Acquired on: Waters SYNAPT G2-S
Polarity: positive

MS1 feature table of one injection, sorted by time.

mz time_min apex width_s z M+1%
275.106 6.17 1.5e2 20 - -
348.328 6.19 2.0e2 18 - -
299.112 6.22 3.6e2 12 - -
240.989 6.23 2.0e2 11 - -
271.166 6.23 1.8e2 38 - -
112.112 6.25 3.1e2 38 - -
446.133 6.25 2.0e2 27 - -
254.104 6.25 1.7e2 8 - -
762.222 6.25 1.7e2 6 - -
346.307 6.27 2.2e2 16 - -
423.197 6.27 2.1e2 51 - -
810.370 6.27 1.9e2 5 - -
136.931 6.27 1.6e2 17 - -
188.176 6.28 2.0e2 4 - -
231.124 6.30 2.3e2 11 - -
209.153 6.30 1.7e2 13 - -
182.082 6.30 1.7e2 7 - -
254.100 6.30 1.7e2 10 - -
375.212 6.30 1.6e2 7 - -
138.055 6.32 2.8e2 26 - -
388.393 6.32 2.7e2 32 - -
280.096 6.32 2.4e2 7 - -
570.593 6.32 1.5e2 7 - -
762.216 6.34 2.5e2 10 - -
143.035 6.34 2.2e2 8 - -
724.336 6.34 1.5e2 25 - -
359.126 6.35 1.5e2 17 - -
835.232 6.37 2.3e2 8 - -
226.179 6.37 2.3e2 19 - -
225.006 6.37 1.9e2 10 - -
207.124 6.37 1.6e2 13 - -
612.179 6.39 1.7e2 9 - -
273.167 6.39 1.6e2 13 - -
103.075 6.39 1.5e2 27 - -
370.244 6.39 1.4e2 10 - -
376.357 6.40 2.0e2 7 - -
143.038 6.40 1.5e2 8 - -
315.084 6.42 2.8e2 37 - -
346.312 6.42 2.6e2 14 - -
611.184 6.42 2.3e2 8 - -
711.206 6.42 2.0e2 15 - -
170.081 6.44 3.5e2 6 - -
165.051 6.44 1.7e2 26 - -
144.033 6.46 2.2e2 12 - -
247.166 6.50 3.0e2 22 - -
402.097 6.50 1.6e2 9 - -
731.135 6.50 1.4e2 26 - -
241.272 6.52 3.8e2 16 - -
199.180 6.52 2.3e2 15 - -
240.233 6.52 1.4e2 26 - -
268.303 6.54 3.0e2 7 - -
213.112 6.54 2.1e2 8 - -
267.131 6.54 2.1e2 6 - -
138.057 6.54 2.0e2 13 - -
161.980 6.54 1.6e2 40 - -
102.009 6.55 1.9e2 7 - -
686.209 6.55 1.9e2 4 - -
836.239 6.55 1.8e2 7 - -
506.277 6.55 1.4e2 15 - -
129.138 6.59 3.2e2 22 - -
335.342 6.59 2.1e2 17 - -
332.353 6.59 1.5e2 9 - -
267.133 6.60 3.5e2 12 - -
835.230 6.60 2.4e2 9 - -
240.986 6.60 2.4e2 29 - -
217.106 6.60 2.4e2 22 - -
693.178 6.60 2.0e2 26 - -
401.119 6.60 1.8e2 21 - -
150.113 6.60 1.6e2 11 - -
281.090 6.60 1.5e2 23 - -
761.220 6.62 3.5e2 34 - -
515.531 6.62 3.3e2 10 - -
281.052 6.62 1.6e2 21 - -
180.975 6.64 2.0e2 39 - -
271.164 6.66 1.8e2 13 - -
752.223 6.66 1.7e2 15 - -
294.176 6.66 1.5e2 7 - -
762.208 6.67 1.7e2 12 - -
143.038 6.67 1.7e2 12 - -
175.132 6.69 2.1e2 12 - -
760.207 6.69 1.9e2 5 - -
346.309 6.69 1.9e2 23 - -
753.240 6.69 1.4e2 14 - -
711.205 6.71 2.7e2 16 - -
299.149 6.72 2.9e2 9 - -
349.328 6.72 1.7e2 23 - -
275.105 6.75 2.0e2 34 - -
359.123 6.75 1.7e2 8 - -
810.375 6.75 1.6e2 26 - -
226.010 6.77 1.5e2 6 - -
836.243 6.77 1.4e2 7 - -
610.179 6.79 3.6e2 7 - -
195.124 6.79 1.6e2 10 - -
125.108 6.80 1.9e2 19 - -
254.098 6.82 1.7e2 7 - -
258.280 6.82 1.5e2 13 - -
833.226 6.84 2.0e2 8 - -
834.227 6.84 1.7e2 16 - -
446.135 6.86 2.3e2 23 - -
129.102 6.87 3.2e2 11 - -
165.050 6.89 1.5e2 14 - -
753.233 6.91 1.7e2 7 - -
694.181 6.91 1.4e2 26 - -
169.133 6.92 4.5e2 11 - -
376.356 6.92 2.0e2 14 - -
359.237 6.92 1.7e2 10 - -
637.464 6.92 1.6e2 14 - -
268.299 6.94 3.9e2 12 - -
610.177 6.94 2.0e2 13 - -
226.181 6.96 2.7e2 8 - -
240.231 6.96 1.9e2 6 - -
231.124 6.98 1.6e2 17 - -
213.240 6.98 1.4e2 19 - -
506.274 6.98 1.4e2 51 - -
354.285 6.99 3.1e2 6 - -
240.985 6.99 2.2e2 20 - -
686.198 7.02 4.1e2 17 - -
184.994 7.02 2.0e2 26 - -
180.974 7.04 1.7e2 12 - -
230.142 7.04 1.7e2 11 - -
760.223 7.06 4.4e2 13 - -
217.103 7.06 1.9e2 12 - -
446.131 7.06 1.4e2 10 - -
834.239 7.07 4.2e2 15 - -
693.174 7.07 2.4e2 14 1 39
354.280 7.07 2.1e2 11 - -
487.154 7.07 2.0e2 19 - -
199.191 7.07 1.8e2 31 - -
346.306 7.09 2.8e2 9 - -
799.243 7.09 1.7e2 6 - -
148.087 7.09 1.6e2 32 - -
687.192 7.11 2.0e2 7 - -
413.265 7.11 2.0e2 8 - -
399.251 7.11 1.6e2 10 - -
710.207 7.12 4.6e2 23 - -
241.271 7.12 3.4e2 18 - -
146.164 7.12 2.6e2 16 - -
348.322 7.12 2.6e2 15 - -
168.047 7.12 1.9e2 3 - -
171.149 7.14 3.3e2 19 - -
236.152 7.14 3.0e2 10 - -
760.207 7.14 2.3e2 11 - -
638.301 7.14 1.9e2 14 - -
832.229 7.16 3.8e2 6 - -
254.105 7.16 2.9e2 5 - -
234.182 7.16 1.7e2 14 - -
138.055 7.18 3.5e2 31 - -
711.209 7.18 1.9e2 30 - -
836.234 7.18 1.4e2 17 - -
247.167 7.19 3.0e2 5 - -
684.192 7.21 4.0e2 11 - -
326.378 7.21 2.6e2 14 - -
160.900 7.21 1.7e2 15 - -
759.225 7.23 4.9e2 9 - -
258.277 7.23 2.5e2 13 - -
187.126 7.23 1.8e2 45 - -
294.172 7.23 1.6e2 9 - -
254.101 7.24 3.6e2 23 - -
762.212 7.24 2.0e2 23 - -
731.130 7.24 1.4e2 20 - -
375.097 7.26 4.8e2 9 - -
684.206 7.26 4.2e2 6 - -
170.080 7.26 2.8e2 22 - -
354.280 7.26 1.8e2 9 - -
348.326 7.29 3.7e2 16 - -
487.507 7.31 3.0e2 8 - -
346.311 7.31 2.1e2 19 - -
375.213 7.32 1.5e2 7 - -
459.465 7.32 1.5e2 12 - -
217.104 7.34 2.8e2 4 - -
184.994 7.34 1.6e2 14 - -
199.180 7.36 1.9e2 15 - -
354.284 7.39 3.0e2 7 - -
139.123 7.41 2.6e2 4 - -
686.199 7.43 4.8e2 37 - -
227.109 7.43 2.3e2 26 - -
242.284 7.43 1.8e2 13 - -
180.104 7.43 1.6e2 12 - -
217.104 7.46 2.5e2 41 - -
399.251 7.46 1.5e2 7 - -
710.198 7.48 2.9e2 13 - -
226.180 7.48 2.1e2 14 - -
332.356 7.48 1.7e2 18 - -
550.629 7.50 1.6e2 20 - -
165.113 7.51 2.5e2 8 - -
142.034 7.53 4.8e2 36 - -
687.197 7.53 2.5e2 16 - -
487.499 7.53 2.2e2 10 - -
459.197 7.53 1.9e2 13 - -
711.210 7.53 1.8e2 15 - -
136.062 7.53 1.7e2 41 - -
150.112 7.53 1.5e2 14 - -
423.197 7.56 1.9e2 20 - -
760.227 7.58 2.5e2 14 - -
299.107 7.59 3.6e2 7 - -
536.166 7.59 1.4e2 13 - -
761.217 7.61 3.2e2 40 - -
759.209 7.63 3.4e2 14 - -
230.247 7.63 2.2e2 21 - -
833.252 7.63 2.2e2 7 - -
209.174 7.63 1.4e2 11 - -
254.101 7.64 4.2e2 27 - -
346.308 7.64 3.2e2 21 - -
745.262 7.64 2.0e2 8 - -
125.107 7.64 1.5e2 13 - -
212.091 7.64 1.4e2 8 - -
348.325 7.66 3.6e2 38 - -
693.187 7.66 1.8e2 11 - -
213.113 7.66 1.5e2 33 - -
759.227 7.68 3.4e2 15 - -
280.096 7.68 2.4e2 18 - -
189.113 7.68 1.8e2 10 - -
226.179 7.68 1.7e2 29 - -
573.192 7.68 1.6e2 21 - -
306.307 7.70 4.6e2 12 - -
111.091 7.70 4.2e2 40 - -
446.132 7.70 2.0e2 12 - -
175.120 7.70 1.5e2 7 - -
142.035 7.71 3.4e2 12 - -
359.122 7.71 3.0e2 8 - -
241.272 7.71 2.6e2 25 - -
550.624 7.73 2.5e2 23 - -
173.078 7.75 2.3e2 15 - -
144.031 7.75 2.0e2 11 - -
724.330 7.75 1.9e2 10 - -
194.117 7.76 4.0e2 7 - -
376.356 7.76 2.3e2 45 - -
388.396 7.76 1.5e2 16 - -
165.050 7.78 2.0e2 13 - -
309.164 7.78 1.8e2 14 - -
835.242 7.80 2.0e2 15 - -
385.145 7.83 2.1e2 44 - -
686.200 7.84 3.9e2 12 - -
129.138 7.84 3.0e2 10 - -
149.022 7.84 2.6e2 17 - -
833.233 7.86 4.8e2 28 - -
834.238 7.86 4.2e2 24 - -
170.128 7.86 3.2e2 11 - -
693.176 7.86 2.1e2 15 - -
181.169 7.86 1.8e2 8 - -
143.019 7.86 1.7e2 9 - -
724.341 7.86 1.5e2 7 - -
175.133 7.86 1.5e2 14 - -
231.122 7.86 1.5e2 12 - -
354.284 7.88 2.8e2 27 - -
227.111 7.88 2.4e2 15 - -
170.092 7.88 1.7e2 26 - -
256.117 7.88 1.6e2 19 - -
446.136 7.88 1.6e2 11 - -
247.211 7.88 1.5e2 8 - -
374.340 7.90 1.8e2 20 - -
399.249 7.90 1.5e2 27 - -
294.173 7.90 1.5e2 19 - -
526.431 7.90 1.4e2 6 - -
401.118 7.91 3.8e2 16 - -
610.181 7.91 3.7e2 12 - -
487.501 7.91 2.3e2 13 - -
429.240 7.91 2.1e2 21 - -
258.279 7.93 2.0e2 26 - -
514.524 7.95 2.6e2 9 - -
146.165 7.95 2.3e2 14 - -
160.901 7.95 1.9e2 23 - -
180.103 7.95 1.8e2 34 - -
148.086 7.95 1.5e2 43 - -
446.129 7.95 1.4e2 14 - -
189.114 7.96 1.7e2 7 - -
762.210 7.96 1.5e2 27 - -
835.230 7.98 2.5e2 27 - -
487.156 7.98 1.8e2 43 - -
388.391 7.98 1.6e2 21 - -
832.227 8.00 2.9e2 16 - -
281.052 8.00 1.9e2 12 - -
335.341 8.00 1.6e2 38 - -
241.270 8.02 3.5e2 28 - -
810.371 8.02 2.2e2 9 - -
299.145 8.03 3.3e2 12 - -
212.239 8.03 3.2e2 12 - -
275.105 8.03 2.8e2 22 - -
515.528 8.03 2.5e2 17 1 53
234.181 8.03 1.6e2 8 - -
459.474 8.05 3.8e2 21 - -
203.148 8.05 2.0e2 14 - -
268.301 8.05 1.8e2 15 - -
218.184 8.05 1.6e2 10 - -
392.244 8.05 1.5e2 8 - -
209.153 8.05 1.5e2 18 - -
143.019 8.05 1.4e2 9 - -
423.196 8.07 3.0e2 7 - -
573.196 8.07 1.7e2 24 - -
255.132 8.07 1.7e2 19 - -
711.213 8.07 1.4e2 22 - -
299.150 8.10 4.0e2 12 - -
687.197 8.10 2.5e2 34 - -
125.107 8.10 2.2e2 11 - -
309.165 8.10 1.4e2 10 - -
610.177 8.11 2.9e2 10 - -
231.124 8.11 1.4e2 11 - -
212.091 8.13 1.8e2 19 - -
199.179 8.13 1.7e2 41 - -
157.132 8.13 1.4e2 12 - -
760.224 8.15 4.0e2 19 - -
210.112 8.15 2.0e2 25 - -
175.132 8.15 1.5e2 13 - -
125.071 8.15 1.4e2 15 - -
199.182 8.15 1.4e2 18 - -
169.134 8.16 2.2e2 12 - -
218.189 8.16 1.8e2 9 - -
318.316 8.16 1.5e2 11 - -
230.140 8.18 3.3e2 16 - -
258.279 8.18 2.5e2 7 - -
429.235 8.18 1.9e2 5 - -
638.301 8.20 2.4e2 10 - -
171.148 8.22 3.5e2 20 - -
724.338 8.22 1.8e2 13 - -
125.029 8.23 2.8e2 7 - -
835.240 8.23 2.3e2 18 - -
515.542 8.23 2.0e2 12 - -
374.339 8.25 1.9e2 11 - -
487.500 8.27 1.8e2 8 - -
268.302 8.30 2.8e2 7 - -
146.165 8.30 2.0e2 6 - -
761.206 8.30 1.5e2 12 - -
834.236 8.34 3.4e2 15 - -
833.228 8.34 2.7e2 8 - -
487.510 8.34 1.7e2 7 - -
169.132 8.36 3.4e2 9 - -
129.139 8.36 2.4e2 12 - -
402.097 8.36 2.3e2 29 - -
693.179 8.36 1.8e2 39 - -
187.126 8.36 1.7e2 40 - -
213.112 8.36 1.5e2 7 - -
111.091 8.38 4.7e2 10 - -
459.199 8.38 1.8e2 9 - -
381.146 8.38 1.4e2 9 - -
760.208 8.40 4.2e2 13 - -
459.474 8.40 3.4e2 31 - -
217.104 8.40 2.1e2 9 - -
352.212 8.40 1.8e2 8 - -
413.262 8.40 1.5e2 23 - -
446.133 8.42 3.2e2 5 - -
752.240 8.42 2.4e2 21 - -
234.181 8.42 2.3e2 16 - -
534.252 8.42 1.8e2 5 - -
160.901 8.42 1.7e2 11 - -
133.063 8.43 2.9e2 5 - -
429.242 8.43 2.2e2 9 - -
659.228 8.43 1.9e2 38 - -
810.371 8.43 1.7e2 29 - -
308.219 8.43 1.6e2 9 - -
643.259 8.45 1.9e2 16 - -
745.262 8.45 1.8e2 21 - -
281.092 8.45 1.8e2 6 - -
225.010 8.45 1.6e2 17 - -
176.874 8.47 1.7e2 6 - -
752.231 8.52 3.1e2 13 - -
326.377 8.52 2.4e2 7 - -
209.152 8.52 1.9e2 9 - -
376.355 8.52 1.7e2 18 - -
471.183 8.54 2.7e2 5 - -
180.102 8.54 1.4e2 15 - -
487.155 8.55 4.5e2 7 - -
226.178 8.55 3.1e2 7 - -
429.238 8.55 2.6e2 13 - -
711.206 8.55 2.0e2 17 - -
154.085 8.55 2.0e2 7 - -
240.232 8.57 3.3e2 6 - -
213.071 8.57 2.5e2 12 - -
228.093 8.57 2.0e2 4 - -
573.189 8.57 1.6e2 10 - -
125.107 8.57 1.5e2 8 - -
189.113 8.57 1.5e2 30 - -
168.047 8.59 2.1e2 38 - -
281.048 8.59 1.6e2 26 - -
144.102 8.60 2.8e2 24 - -
710.207 8.63 3.4e2 21 - -
170.080 8.63 2.9e2 6 - -
112.112 8.63 2.7e2 6 - -
173.079 8.63 2.1e2 26 - -
638.303 8.63 1.6e2 8 - -
376.354 8.63 1.6e2 26 - -
155.071 8.63 1.6e2 12 - -
175.132 8.63 1.5e2 15 - -
354.285 8.65 2.7e2 28 - -
234.181 8.65 2.3e2 6 - -
218.186 8.67 3.3e2 28 - -
413.263 8.67 1.9e2 12 - -
573.194 8.67 1.6e2 10 - -
150.113 8.68 1.6e2 31 - -
760.211 8.70 4.1e2 12 - -
610.174 8.70 2.1e2 9 - -
687.204 8.70 1.8e2 8 - -
217.102 8.70 1.8e2 6 - -
335.340 8.70 1.4e2 16 - -
195.122 8.70 1.4e2 12 - -
401.119 8.72 3.6e2 6 - -
363.164 8.72 1.6e2 9 - -
259.956 8.74 2.6e2 16 - -
255.132 8.74 1.8e2 16 - -
278.961 8.74 1.7e2 6 - -
487.158 8.74 1.5e2 16 - -
